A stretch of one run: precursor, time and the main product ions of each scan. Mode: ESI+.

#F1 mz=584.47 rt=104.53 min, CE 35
peak_mz | abundance
329.10 | 36
371.35 | 65
535.32 | 21
553.45 | 26
567.36 | 999

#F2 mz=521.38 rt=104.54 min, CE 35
peak_mz | abundance
240.10 | 54
246.97 | 62
261.22 | 65
279.28 | 49
291.14 | 96
293.31 | 227
294.84 | 58
319.31 | 264
320.29 | 420
321.22 | 999
348.41 | 50
349.47 | 67
351.36 | 51
373.34 | 65
376.29 | 176
377.44 | 422
444.13 | 53
447.28 | 54
451.53 | 46
459.41 | 91
502.67 | 81
503.45 | 153

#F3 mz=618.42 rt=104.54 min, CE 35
peak_mz | abundance
293.44 | 41
319.52 | 52
327.46 | 65
348.93 | 51
380.94 | 38
381.56 | 175
440.66 | 127
441.33 | 999
469.42 | 44
480.59 | 51
500.73 | 84
501.36 | 53
529.48 | 52
530.65 | 60
531.58 | 39
555.26 | 50
559.56 | 67
568.43 | 73
569.35 | 95
585.86 | 46
599.52 | 268
600.46 | 139

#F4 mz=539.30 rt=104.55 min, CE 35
peak_mz | abundance
247.31 | 47
264.25 | 620
265.28 | 117
297.14 | 71
354.30 | 77
376.33 | 51
383.48 | 74
391.36 | 50
395.47 | 68
407.33 | 121
408.20 | 54
423.40 | 121
425.45 | 70
426.57 | 215
489.49 | 87
494.53 | 72
504.33 | 47
505.69 | 50
507.35 | 353
520.49 | 999
521.55 | 535
522.32 | 96

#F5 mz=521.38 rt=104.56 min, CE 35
peak_mz | abundance
201.06 | 104
243.42 | 62
261.33 | 62
293.16 | 318
319.29 | 87
321.15 | 999
349.26 | 174
375.55 | 166
377.28 | 869
391.29 | 78
405.34 | 102
407.66 | 125
409.39 | 65
441.43 | 65
443.54 | 88
447.40 | 119
461.55 | 104
488.96 | 93
493.63 | 62
502.13 | 111
503.17 | 88
503.86 | 86

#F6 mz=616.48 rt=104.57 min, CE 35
peak_mz | abundance
271.44 | 76
286.17 | 108
327.32 | 97
376.59 | 70
436.29 | 93
454.30 | 101
455.53 | 55
459.31 | 68
463.30 | 135
467.47 | 110
479.22 | 157
481.25 | 188
496.53 | 86
498.56 | 54
503.00 | 78
527.45 | 175
528.65 | 71
565.37 | 107
566.33 | 97
567.39 | 255
597.68 | 420
598.51 | 999

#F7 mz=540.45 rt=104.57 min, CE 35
peak_mz | abundance
327.23 | 39
329.24 | 31
491.39 | 24
505.41 | 69
509.24 | 30
521.59 | 37
522.63 | 90
523.32 | 999

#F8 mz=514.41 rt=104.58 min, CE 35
peak_mz | abundance
243.28 | 83
261.21 | 90
277.29 | 62
279.49 | 66
285.07 | 102
312.23 | 55
353.37 | 196
363.79 | 57
370.56 | 79
413.16 | 57
427.83 | 80
437.77 | 74
441.19 | 96
444.60 | 70
448.40 | 56
456.50 | 136
465.06 | 130
478.14 | 140
479.38 | 999
482.90 | 169
496.28 | 130
497.17 | 420

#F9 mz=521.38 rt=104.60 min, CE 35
peak_mz | abundance
243.28 | 60
261.31 | 52
279.28 | 74
291.05 | 130
292.37 | 63
293.27 | 374
295.22 | 80
319.26 | 313
320.22 | 540
321.34 | 999
331.34 | 95
348.55 | 89
349.38 | 165
375.47 | 189
376.74 | 248
377.46 | 580
405.47 | 128
409.48 | 89
433.54 | 164
461.50 | 76
502.71 | 82
503.47 | 209

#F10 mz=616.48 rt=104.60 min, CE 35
peak_mz | abundance
222.28 | 36
283.23 | 58
285.31 | 78
304.46 | 65
308.16 | 36
377.46 | 51
423.39 | 65
436.27 | 129
461.34 | 52
467.62 | 128
488.94 | 33
497.53 | 35
500.33 | 53
530.43 | 167
535.44 | 39
567.35 | 69
580.59 | 34
581.92 | 33
584.57 | 50
585.42 | 71
598.38 | 999
599.05 | 106

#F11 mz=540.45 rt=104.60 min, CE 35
peak_mz | abundance
327.37 | 43
491.35 | 28
505.35 | 72
509.29 | 25
521.60 | 23
523.33 | 999

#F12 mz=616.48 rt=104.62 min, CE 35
peak_mz | abundance
196.67 | 30
271.07 | 75
273.04 | 36
299.09 | 37
323.45 | 36
388.21 | 53
409.38 | 39
422.51 | 32
435.71 | 69
436.49 | 141
439.30 | 39
459.09 | 77
463.28 | 82
479.30 | 127
517.92 | 33
524.24 | 38
529.22 | 83
549.49 | 54
567.48 | 243
571.95 | 50
598.44 | 999
599.37 | 37

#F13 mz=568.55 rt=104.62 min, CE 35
peak_mz | abundance
295.18 | 24
313.27 | 28
314.30 | 23
330.36 | 100
339.36 | 27
421.36 | 30
449.45 | 60
461.47 | 24
519.41 | 178
523.29 | 29
536.72 | 77
537.33 | 136
550.67 | 999
551.62 | 219
552.67 | 24

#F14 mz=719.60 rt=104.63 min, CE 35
peak_mz | abundance
321.03 | 84
323.16 | 129
383.36 | 485
393.43 | 56
400.99 | 194
411.41 | 63
457.41 | 133
465.56 | 62
493.28 | 82
519.68 | 59
547.46 | 53
575.52 | 999
593.04 | 151
593.88 | 69
603.72 | 77
613.53 | 101
629.72 | 46
631.27 | 120
645.64 | 97
683.79 | 47
700.84 | 59
701.72 | 82

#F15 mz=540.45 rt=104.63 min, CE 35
peak_mz | abundance
327.24 | 25
328.97 | 26
491.22 | 22
505.52 | 43
509.24 | 29
521.44 | 47
523.27 | 999

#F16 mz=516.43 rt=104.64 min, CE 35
peak_mz | abundance
194.20 | 45
243.11 | 67
257.11 | 37
313.37 | 114
327.14 | 65
341.24 | 44
355.13 | 54
359.29 | 51
397.43 | 39
407.11 | 46
411.14 | 72
449.10 | 56
457.42 | 44
467.37 | 999
474.72 | 45
478.38 | 62
480.31 | 55
481.29 | 113
484.00 | 74
485.12 | 122
498.34 | 171
499.09 | 175

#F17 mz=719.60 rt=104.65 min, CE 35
peak_mz | abundance
263.42 | 66
323.22 | 138
383.35 | 643
401.03 | 149
457.41 | 145
463.21 | 56
465.45 | 39
467.43 | 56
493.69 | 62
547.67 | 60
575.59 | 999
592.86 | 46
593.46 | 125
613.63 | 158
617.64 | 61
630.89 | 89
631.58 | 137
645.63 | 48
649.48 | 168
687.56 | 47
700.61 | 87
701.55 | 89

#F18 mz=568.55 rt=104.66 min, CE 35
peak_mz | abundance
313.16 | 22
314.38 | 36
330.37 | 97
449.32 | 75
505.48 | 22
519.37 | 138
523.25 | 35
537.36 | 115
550.68 | 999
551.76 | 175

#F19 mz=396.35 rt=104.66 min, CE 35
peak_mz | abundance
132.00 | 196
247.12 | 33
265.37 | 38
312.36 | 36
350.40 | 999
378.24 | 470

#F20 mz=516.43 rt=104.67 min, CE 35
peak_mz | abundance
197.17 | 57
238.74 | 132
269.25 | 64
282.93 | 45
317.40 | 47
323.13 | 45
327.35 | 113
330.08 | 52
347.42 | 47
373.16 | 47
376.33 | 47
407.02 | 53
411.24 | 61
449.37 | 62
453.35 | 54
467.53 | 999
470.61 | 74
478.18 | 59
481.28 | 244
484.98 | 138
498.59 | 374
499.55 | 60

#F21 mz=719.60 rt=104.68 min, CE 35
peak_mz | abundance
263.38 | 40
323.26 | 90
361.39 | 23
367.38 | 23
383.38 | 628
401.10 | 144
439.31 | 37
457.34 | 119
465.54 | 48
493.49 | 32
547.45 | 37
573.54 | 32
575.56 | 999
593.30 | 181
613.69 | 83
631.11 | 45
631.73 | 132
645.65 | 46
649.44 | 166
669.24 | 34
700.62 | 54
701.62 | 121

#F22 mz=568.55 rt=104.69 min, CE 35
peak_mz | abundance
312.69 | 28
313.57 | 24
330.29 | 91
421.41 | 26
449.43 | 28
505.48 | 20
519.48 | 115
537.23 | 95
550.69 | 999
551.62 | 185

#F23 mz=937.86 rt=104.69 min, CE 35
peak_mz | abundance
415.26 | 244
417.14 | 999
428.91 | 196
431.22 | 509
443.55 | 146
493.49 | 136
517.05 | 289
540.51 | 289
626.57 | 194
638.18 | 185
669.31 | 277
685.76 | 174
687.95 | 193
710.62 | 190
727.10 | 170
729.42 | 140
760.69 | 275
788.67 | 136
865.86 | 249
888.89 | 261
892.42 | 140
900.90 | 243

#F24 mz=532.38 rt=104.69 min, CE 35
peak_mz | abundance
159.08 | 122
271.34 | 52
294.67 | 45
366.52 | 44
381.38 | 629
388.51 | 56
399.50 | 48
413.53 | 52
441.27 | 999
441.88 | 67
445.65 | 138
465.37 | 45
474.51 | 42
479.25 | 58
482.10 | 93
482.99 | 207
483.59 | 42
486.69 | 93
489.74 | 47
500.93 | 202
513.04 | 52
514.63 | 128

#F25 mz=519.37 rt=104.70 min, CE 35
peak_mz | abundance
201.15 | 24
235.14 | 24
237.25 | 34
245.38 | 22
291.22 | 715
293.12 | 105
319.30 | 999
347.27 | 262
348.80 | 23
349.51 | 27
375.39 | 299
403.41 | 27
405.38 | 24
431.28 | 69
451.19 | 30
461.44 | 24
469.72 | 65
474.13 | 31
484.65 | 26
487.99 | 29
500.78 | 37
501.71 | 115

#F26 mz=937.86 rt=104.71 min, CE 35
peak_mz | abundance
417.14 | 773
431.18 | 999
433.26 | 192
435.50 | 345
448.55 | 234
449.54 | 170
555.52 | 176
583.50 | 189
607.43 | 297
655.75 | 237
681.08 | 366
685.48 | 572
703.49 | 290
721.49 | 319
763.55 | 204
789.77 | 244
799.73 | 471
848.46 | 170
865.19 | 205
871.55 | 204
891.73 | 559
893.57 | 251

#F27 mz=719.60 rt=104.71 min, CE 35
peak_mz | abundance
263.32 | 68
323.23 | 89
383.39 | 715
384.47 | 181
401.03 | 153
440.42 | 29
457.32 | 148
458.33 | 33
547.53 | 29
575.56 | 999
576.69 | 364
593.20 | 163
594.34 | 55
613.72 | 124
614.65 | 68
631.60 | 101
632.70 | 51
645.74 | 33
649.45 | 170
650.42 | 68
702.66 | 43
719.62 | 36

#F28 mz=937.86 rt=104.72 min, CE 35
peak_mz | abundance
415.08 | 74
417.14 | 999
418.19 | 221
431.11 | 300
432.28 | 227
443.63 | 68
450.27 | 75
470.79 | 100
471.91 | 199
485.57 | 58
554.64 | 100
569.63 | 108
653.62 | 72
670.82 | 69
682.70 | 200
686.34 | 62
752.98 | 73
826.72 | 69
867.11 | 65
878.34 | 89
920.60 | 312
921.59 | 221

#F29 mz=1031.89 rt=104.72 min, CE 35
peak_mz | abundance
625.27 | 40
695.67 | 999
696.35 | 23
805.81 | 29
887.87 | 750
961.37 | 60

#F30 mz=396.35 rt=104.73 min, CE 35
peak_mz | abundance
131.98 | 315
247.29 | 95
265.27 | 33
307.33 | 21
350.42 | 999
368.12 | 67
378.31 | 569
379.22 | 28

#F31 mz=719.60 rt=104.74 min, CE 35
peak_mz | abundance
263.28 | 34
323.23 | 108
383.37 | 603
384.41 | 151
401.03 | 169
402.03 | 31
411.34 | 36
439.41 | 29
457.17 | 123
547.31 | 37
575.59 | 999
576.66 | 495
593.29 | 131
594.25 | 50
613.70 | 100
614.64 | 48
615.80 | 31
631.55 | 69
632.48 | 68
649.43 | 137
650.55 | 73
701.74 | 30

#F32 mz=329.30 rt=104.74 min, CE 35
peak_mz | abundance
139.00 | 80
167.32 | 126
176.96 | 73
181.32 | 165
197.24 | 110
203.23 | 80
217.74 | 184
227.04 | 134
231.18 | 131
235.47 | 238
254.26 | 100
269.33 | 161
271.42 | 45
280.41 | 100
283.34 | 180
286.98 | 67
298.28 | 177
299.18 | 166
311.35 | 999
312.45 | 37

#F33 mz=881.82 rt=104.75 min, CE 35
peak_mz | abundance
373.05 | 160
375.40 | 261
444.20 | 119
493.76 | 134
539.13 | 154
625.44 | 999
626.56 | 420
634.49 | 202
643.26 | 427
675.80 | 149
739.79 | 140
772.41 | 167
796.53 | 132
798.74 | 128
801.74 | 159
829.00 | 136
838.01 | 181
845.66 | 207
849.94 | 256
863.28 | 582
863.91 | 268
864.78 | 128

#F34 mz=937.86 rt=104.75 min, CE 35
peak_mz | abundance
417.28 | 999
431.14 | 514
458.36 | 85
472.00 | 122
610.73 | 87
625.54 | 101
626.48 | 340
669.35 | 176
672.20 | 78
679.61 | 88
680.74 | 123
685.48 | 106
699.57 | 196
765.78 | 100
864.90 | 210
865.89 | 88
877.55 | 152
890.37 | 124
891.14 | 136
891.95 | 226
919.55 | 243
920.56 | 177

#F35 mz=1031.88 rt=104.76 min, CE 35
peak_mz | abundance
625.59 | 27
695.70 | 999
769.51 | 27
887.96 | 695
961.64 | 37

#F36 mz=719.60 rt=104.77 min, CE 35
peak_mz | abundance
263.28 | 67
323.42 | 107
324.39 | 40
367.31 | 26
383.39 | 651
384.46 | 167
401.04 | 180
402.00 | 40
457.36 | 140
458.40 | 29
575.56 | 999
576.65 | 493
593.25 | 248
594.16 | 39
613.59 | 93
614.72 | 60
631.57 | 102
632.68 | 70
645.81 | 49
649.51 | 106
650.39 | 43
702.65 | 34

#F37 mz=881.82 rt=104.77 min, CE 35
peak_mz | abundance
373.52 | 326
457.51 | 269
552.79 | 136
556.69 | 236
557.56 | 706
625.78 | 315
655.78 | 144
667.80 | 226
679.72 | 243
697.42 | 152
705.92 | 156
709.69 | 361
719.37 | 175
738.42 | 391
760.61 | 733
787.91 | 198
819.80 | 185
832.36 | 299
835.77 | 199
849.44 | 157
863.30 | 333
864.00 | 999

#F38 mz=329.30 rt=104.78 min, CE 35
peak_mz | abundance
122.82 | 57
134.86 | 73
186.03 | 57
211.14 | 75
235.06 | 453
236.02 | 74
238.40 | 119
240.89 | 103
243.25 | 70
252.91 | 34
280.03 | 42
311.28 | 999
312.32 | 53
329.19 | 89

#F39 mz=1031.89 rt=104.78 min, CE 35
peak_mz | abundance
695.78 | 999
721.52 | 20
887.95 | 619

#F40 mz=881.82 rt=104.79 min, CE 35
peak_mz | abundance
374.29 | 246
475.79 | 172
510.44 | 200
520.51 | 221
548.63 | 140
550.37 | 157
598.56 | 174
600.13 | 241
626.37 | 567
627.88 | 181
653.15 | 189
678.56 | 185
683.77 | 178
685.46 | 142
686.30 | 143
748.81 | 152
756.05 | 131
797.11 | 136
815.51 | 140
838.99 | 150
846.85 | 283
864.59 | 999

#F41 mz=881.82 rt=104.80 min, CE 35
peak_mz | abundance
307.96 | 556
389.56 | 698
390.20 | 788
512.25 | 278
557.30 | 459
625.60 | 844
700.44 | 999
732.58 | 279
763.86 | 477
863.61 | 626
864.38 | 533

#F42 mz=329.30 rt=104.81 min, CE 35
peak_mz | abundance
113.09 | 263
123.25 | 90
163.15 | 243
219.42 | 132
227.10 | 262
229.24 | 90
255.25 | 285
298.37 | 193
301.33 | 522
311.34 | 999

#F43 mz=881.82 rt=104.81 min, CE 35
peak_mz | abundance
380.87 | 92
437.66 | 166
474.25 | 84
482.29 | 88
611.19 | 224
619.73 | 106
622.69 | 180
626.56 | 210
627.51 | 104
644.24 | 347
713.43 | 100
741.64 | 138
761.71 | 156
767.77 | 100
773.61 | 108
794.69 | 157
798.90 | 225
825.84 | 119
838.74 | 999
850.90 | 261
864.87 | 967
865.88 | 160

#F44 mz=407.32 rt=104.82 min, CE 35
peak_mz | abundance
121.05 | 69
122.99 | 64
132.97 | 136
134.99 | 82
145.08 | 220
147.11 | 183
148.94 | 198
161.19 | 229
163.12 | 198
175.07 | 199
177.12 | 108
189.11 | 211
235.20 | 94
245.23 | 543
263.27 | 999
277.34 | 102
279.28 | 85
283.30 | 85
301.39 | 98
319.36 | 790
333.38 | 185
389.15 | 131

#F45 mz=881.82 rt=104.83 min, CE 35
peak_mz | abundance
415.16 | 145
427.39 | 63
519.17 | 133
551.69 | 99
554.50 | 144
581.34 | 46
627.94 | 72
641.06 | 66
652.89 | 49
684.86 | 123
694.55 | 99
707.81 | 66
723.96 | 150
734.28 | 179
759.60 | 101
795.41 | 155
796.58 | 144
836.74 | 34
838.81 | 182
846.55 | 39
850.65 | 150
864.39 | 999

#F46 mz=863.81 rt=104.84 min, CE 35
peak_mz | abundance
293.11 | 136
310.34 | 98
373.32 | 862
374.39 | 192
389.42 | 108
391.12 | 381
407.11 | 434
413.94 | 168
493.52 | 132
601.90 | 160
607.49 | 201
619.84 | 206
623.48 | 118
625.65 | 999
626.98 | 227
742.38 | 131
747.53 | 144
748.15 | 254
793.58 | 97
816.98 | 204
844.94 | 189
845.80 | 275

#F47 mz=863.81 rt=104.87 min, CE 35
peak_mz | abundance
355.33 | 153
373.37 | 999
374.39 | 191
389.57 | 217
391.00 | 945
454.52 | 111
481.85 | 190
533.56 | 148
551.84 | 167
611.56 | 175
612.36 | 103
617.46 | 247
625.59 | 698
626.77 | 288
666.07 | 215
692.14 | 120
728.83 | 175
745.66 | 183
795.91 | 135
813.88 | 155
827.28 | 236
845.69 | 168

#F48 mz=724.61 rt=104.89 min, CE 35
peak_mz | abundance
244.73 | 71
283.17 | 213
300.27 | 239
335.75 | 74
337.35 | 356
339.23 | 79
365.44 | 74
379.28 | 128
407.46 | 999
439.40 | 77
454.28 | 73
566.79 | 108
578.71 | 184
579.83 | 117
608.52 | 94
618.67 | 66
635.78 | 163
692.65 | 117
693.42 | 70
705.43 | 204
706.43 | 268
707.40 | 69

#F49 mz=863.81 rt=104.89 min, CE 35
peak_mz | abundance
310.28 | 135
373.23 | 999
390.51 | 302
411.95 | 145
435.43 | 94
456.87 | 200
459.18 | 131
481.36 | 83
541.67 | 111
581.60 | 120
597.51 | 83
611.68 | 86
614.29 | 116
625.53 | 854
643.29 | 270
661.42 | 168
670.21 | 115
748.72 | 135
775.66 | 140
814.06 | 130
832.48 | 136
845.41 | 187

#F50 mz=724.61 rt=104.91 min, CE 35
peak_mz | abundance
283.10 | 305
300.24 | 255
337.24 | 669
379.21 | 206
387.41 | 77
407.38 | 999
423.37 | 285
442.08 | 88
546.62 | 77
577.71 | 76
579.62 | 182
593.55 | 103
616.88 | 72
617.74 | 85
637.47 | 69
645.63 | 84
650.43 | 72
657.40 | 182
689.89 | 88
692.70 | 122
705.39 | 165
706.53 | 336

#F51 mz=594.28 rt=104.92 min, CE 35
peak_mz | abundance
330.36 | 28
533.40 | 999
534.37 | 400
535.49 | 104
564.32 | 21
565.39 | 40
575.40 | 36
576.64 | 426

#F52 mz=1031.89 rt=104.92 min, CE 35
peak_mz | abundance
695.80 | 903
696.82 | 999
887.83 | 220
888.92 | 438
962.45 | 22

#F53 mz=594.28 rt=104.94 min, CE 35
peak_mz | abundance
330.32 | 30
473.45 | 22
533.38 | 999
534.38 | 377
535.40 | 69
561.34 | 21
565.40 | 32
575.40 | 26
576.65 | 338

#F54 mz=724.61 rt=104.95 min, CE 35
peak_mz | abundance
225.00 | 77
283.19 | 290
300.39 | 315
337.35 | 522
369.11 | 79
379.31 | 214
407.38 | 999
484.07 | 125
534.68 | 79
557.53 | 90
561.66 | 97
575.37 | 84
577.50 | 92
578.66 | 91
579.72 | 168
639.72 | 143
674.39 | 98
675.53 | 174
688.48 | 86
692.75 | 277
705.71 | 161
706.61 | 348

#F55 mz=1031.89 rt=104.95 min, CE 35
peak_mz | abundance
389.28 | 22
625.46 | 22
695.72 | 997
696.72 | 999
887.93 | 151
888.97 | 581

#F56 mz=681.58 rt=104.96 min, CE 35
peak_mz | abundance
383.39 | 635
397.51 | 156
401.11 | 98
411.35 | 110
415.17 | 46
425.47 | 51
429.15 | 73
457.41 | 180
471.31 | 128
495.35 | 87
499.46 | 44
509.47 | 500
523.67 | 248
527.03 | 171
537.52 | 999
541.18 | 135
555.15 | 398
611.55 | 155
645.64 | 86
650.09 | 44
662.59 | 58
663.57 | 83

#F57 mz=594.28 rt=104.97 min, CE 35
peak_mz | abundance
330.44 | 26
533.37 | 999
534.41 | 389
535.45 | 77
561.33 | 24
564.40 | 20
565.39 | 38
575.56 | 31
576.71 | 342

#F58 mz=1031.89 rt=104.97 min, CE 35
peak_mz | abundance
430.29 | 21
695.80 | 585
696.68 | 999
846.06 | 34
875.48 | 39
887.92 | 75
888.92 | 334
917.69 | 61
965.33 | 37
968.02 | 20
986.92 | 27
1014.10 | 59
1014.90 | 43

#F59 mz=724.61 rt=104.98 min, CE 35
peak_mz | abundance
263.10 | 340
283.20 | 942
300.25 | 999
337.28 | 728
338.50 | 305
354.04 | 329
407.47 | 796
408.31 | 713
437.09 | 300
445.45 | 667
493.63 | 749
494.62 | 574
522.64 | 584
576.63 | 426
581.48 | 593
609.32 | 356
622.34 | 329
637.54 | 392
678.97 | 348
690.61 | 476
706.65 | 303
707.66 | 531

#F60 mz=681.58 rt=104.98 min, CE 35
peak_mz | abundance
383.40 | 410
397.44 | 150
400.28 | 111
401.18 | 92
411.48 | 164
429.44 | 63
451.37 | 53
453.48 | 56
457.32 | 100
495.43 | 138
509.57 | 539
523.46 | 230
526.55 | 119
527.27 | 53
537.62 | 999
555.23 | 365
593.39 | 117
611.33 | 152
624.33 | 62
643.43 | 55
645.23 | 70
664.01 | 126

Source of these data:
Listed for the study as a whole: food metagenome, blank sample
Instrument: LTQ-FT (Thermo Fisher Scientific)
Sample: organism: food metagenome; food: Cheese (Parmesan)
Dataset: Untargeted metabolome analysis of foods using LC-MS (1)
